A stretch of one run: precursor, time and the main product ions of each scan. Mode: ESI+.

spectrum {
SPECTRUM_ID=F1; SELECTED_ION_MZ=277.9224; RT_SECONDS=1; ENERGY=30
mass,abundance (%)
107.967,100
}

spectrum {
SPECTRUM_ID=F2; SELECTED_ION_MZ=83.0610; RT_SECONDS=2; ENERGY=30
mass,abundance (%)
56.050,5
83.061,100
}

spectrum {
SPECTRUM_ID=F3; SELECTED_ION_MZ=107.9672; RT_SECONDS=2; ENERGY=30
mass,abundance (%)
78.999,22
80.050,60
81.045,100
93.058,76
107.967,65
}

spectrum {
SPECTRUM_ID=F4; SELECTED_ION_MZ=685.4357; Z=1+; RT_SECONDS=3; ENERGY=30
mass,abundance (%)
670.414,1
685.436,100
}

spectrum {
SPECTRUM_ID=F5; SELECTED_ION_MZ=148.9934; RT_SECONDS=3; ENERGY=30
mass,abundance (%)
65.885,27
94.051,24
99.064,24
101.883,24
107.967,100
121.029,67
122.072,32
}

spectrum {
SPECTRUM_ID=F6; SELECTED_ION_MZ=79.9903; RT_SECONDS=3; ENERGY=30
mass,abundance (%)
51.972,32
53.039,100
67.064,38
69.915,37
}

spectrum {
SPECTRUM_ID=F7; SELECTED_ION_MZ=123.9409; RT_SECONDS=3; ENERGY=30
mass,abundance (%)
83.061,100
107.061,24
}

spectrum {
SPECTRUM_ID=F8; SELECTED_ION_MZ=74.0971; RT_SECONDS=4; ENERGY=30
mass,abundance (%)
56.050,6
57.034,2
57.045,7
58.066,5
59.074,5
74.097,100
}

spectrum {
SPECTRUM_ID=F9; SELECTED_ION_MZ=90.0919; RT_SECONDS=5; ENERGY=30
mass,abundance (%)
70.066,8
72.081,100
90.092,51
}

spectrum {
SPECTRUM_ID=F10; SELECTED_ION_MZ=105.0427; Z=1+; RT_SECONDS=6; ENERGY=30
mass,abundance (%)
60.082,100
61.085,100
94.919,83
}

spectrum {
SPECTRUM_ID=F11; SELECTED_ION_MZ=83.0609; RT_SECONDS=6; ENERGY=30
mass,abundance (%)
55.055,1
56.050,5
83.061,100
}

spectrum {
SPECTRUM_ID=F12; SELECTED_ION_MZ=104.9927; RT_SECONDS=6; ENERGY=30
mass,abundance (%)
54.996,72
55.042,82
59.069,100
60.081,88
61.085,98
79.055,92
}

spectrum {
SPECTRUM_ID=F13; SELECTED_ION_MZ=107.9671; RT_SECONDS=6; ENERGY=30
mass,abundance (%)
80.050,74
81.045,87
84.935,21
93.058,74
107.967,100
}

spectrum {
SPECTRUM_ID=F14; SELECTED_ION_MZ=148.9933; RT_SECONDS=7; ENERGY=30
mass,abundance (%)
107.967,100
108.045,37
121.029,80
}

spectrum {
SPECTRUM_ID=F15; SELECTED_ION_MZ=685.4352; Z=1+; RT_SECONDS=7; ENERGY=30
mass,abundance (%)
670.412,1
685.436,100
}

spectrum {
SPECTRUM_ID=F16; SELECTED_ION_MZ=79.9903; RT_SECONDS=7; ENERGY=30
mass,abundance (%)
53.039,100
}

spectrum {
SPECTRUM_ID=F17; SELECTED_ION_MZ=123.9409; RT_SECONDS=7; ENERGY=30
mass,abundance (%)
83.061,100
107.061,22
}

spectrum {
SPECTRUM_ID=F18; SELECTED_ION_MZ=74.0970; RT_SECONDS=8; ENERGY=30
mass,abundance (%)
56.050,5
57.034,2
57.045,6
58.066,4
59.074,5
74.097,100
}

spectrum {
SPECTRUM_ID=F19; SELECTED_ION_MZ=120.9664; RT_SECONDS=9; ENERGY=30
mass,abundance (%)
75.041,37
81.045,72
93.045,90
93.070,100
94.065,47
105.070,92
}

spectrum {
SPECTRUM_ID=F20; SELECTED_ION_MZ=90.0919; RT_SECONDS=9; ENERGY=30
mass,abundance (%)
70.066,8
72.081,100
90.092,53
}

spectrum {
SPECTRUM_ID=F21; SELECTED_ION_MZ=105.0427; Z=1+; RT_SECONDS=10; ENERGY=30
mass,abundance (%)
54.988,95
85.886,100
99.138,89
}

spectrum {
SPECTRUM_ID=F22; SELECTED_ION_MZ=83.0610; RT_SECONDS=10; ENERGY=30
mass,abundance (%)
55.055,1
56.050,5
83.061,100
}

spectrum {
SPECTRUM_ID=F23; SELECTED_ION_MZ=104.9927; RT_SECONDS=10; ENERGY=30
mass,abundance (%)
61.085,93
63.922,95
65.001,100
}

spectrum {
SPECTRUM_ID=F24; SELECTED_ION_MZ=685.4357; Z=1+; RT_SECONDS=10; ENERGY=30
mass,abundance (%)
670.411,1
685.436,100
}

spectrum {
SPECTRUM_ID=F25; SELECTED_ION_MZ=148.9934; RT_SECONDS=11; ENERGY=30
mass,abundance (%)
65.039,25
66.065,24
107.967,100
119.957,28
121.029,76
}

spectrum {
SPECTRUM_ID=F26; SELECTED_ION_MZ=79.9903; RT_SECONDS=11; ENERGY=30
mass,abundance (%)
53.039,100
54.048,32
66.050,31
}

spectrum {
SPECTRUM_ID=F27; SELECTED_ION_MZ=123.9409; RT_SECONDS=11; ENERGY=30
mass,abundance (%)
83.061,100
107.061,22
}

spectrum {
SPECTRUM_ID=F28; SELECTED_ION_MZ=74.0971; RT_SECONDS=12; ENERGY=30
mass,abundance (%)
56.050,5
57.034,2
57.045,6
58.066,5
59.074,5
74.097,100
}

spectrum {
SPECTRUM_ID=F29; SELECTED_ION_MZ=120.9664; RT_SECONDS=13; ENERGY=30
mass,abundance (%)
81.045,75
93.045,100
93.070,83
95.976,36
104.050,39
105.070,55
}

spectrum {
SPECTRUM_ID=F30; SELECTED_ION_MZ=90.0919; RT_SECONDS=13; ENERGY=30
mass,abundance (%)
70.066,7
72.081,100
90.092,54
}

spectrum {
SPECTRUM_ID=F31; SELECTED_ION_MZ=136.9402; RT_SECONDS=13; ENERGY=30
mass,abundance (%)
94.066,78
95.044,38
95.061,46
109.076,39
110.035,26
119.035,40
120.039,100
}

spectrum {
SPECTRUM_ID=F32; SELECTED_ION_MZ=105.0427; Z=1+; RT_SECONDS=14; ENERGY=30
mass,abundance (%)
60.081,87
61.085,100
}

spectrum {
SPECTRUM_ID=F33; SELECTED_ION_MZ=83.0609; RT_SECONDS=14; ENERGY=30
mass,abundance (%)
56.050,5
83.061,100
}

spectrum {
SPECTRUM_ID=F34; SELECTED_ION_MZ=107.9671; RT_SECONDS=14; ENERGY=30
mass,abundance (%)
78.100,23
80.050,64
81.045,93
93.058,100
107.967,96
}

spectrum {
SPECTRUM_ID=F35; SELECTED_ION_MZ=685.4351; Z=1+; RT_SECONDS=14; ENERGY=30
mass,abundance (%)
670.411,1
685.436,100
}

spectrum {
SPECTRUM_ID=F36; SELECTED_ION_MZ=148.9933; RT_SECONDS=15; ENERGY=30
mass,abundance (%)
65.945,30
77.996,31
107.967,100
121.029,90
121.040,28
121.076,36
}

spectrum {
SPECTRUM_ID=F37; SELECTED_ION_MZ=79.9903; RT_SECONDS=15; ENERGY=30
mass,abundance (%)
53.039,100
54.935,37
64.935,41
}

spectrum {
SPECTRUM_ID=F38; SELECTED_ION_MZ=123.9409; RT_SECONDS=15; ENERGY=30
mass,abundance (%)
83.061,100
107.061,22
}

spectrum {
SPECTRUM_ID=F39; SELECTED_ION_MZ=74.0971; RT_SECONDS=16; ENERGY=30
mass,abundance (%)
56.050,5
57.034,2
57.045,6
58.066,5
59.074,5
74.097,100
}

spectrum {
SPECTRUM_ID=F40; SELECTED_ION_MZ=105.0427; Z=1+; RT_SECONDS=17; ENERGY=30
mass,abundance (%)
53.488,100
55.206,81
61.634,86
63.726,96
64.016,92
69.104,81
71.736,88
}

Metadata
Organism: Mus musculus
Instrument: Thermo Q Exactive HF-X Orbitrap
Run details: material: Liver; extract: acetonitrile/methanol/water 4/4/2; method: HILIC positive mode; treatment: fed (control); genotype: wild type
Data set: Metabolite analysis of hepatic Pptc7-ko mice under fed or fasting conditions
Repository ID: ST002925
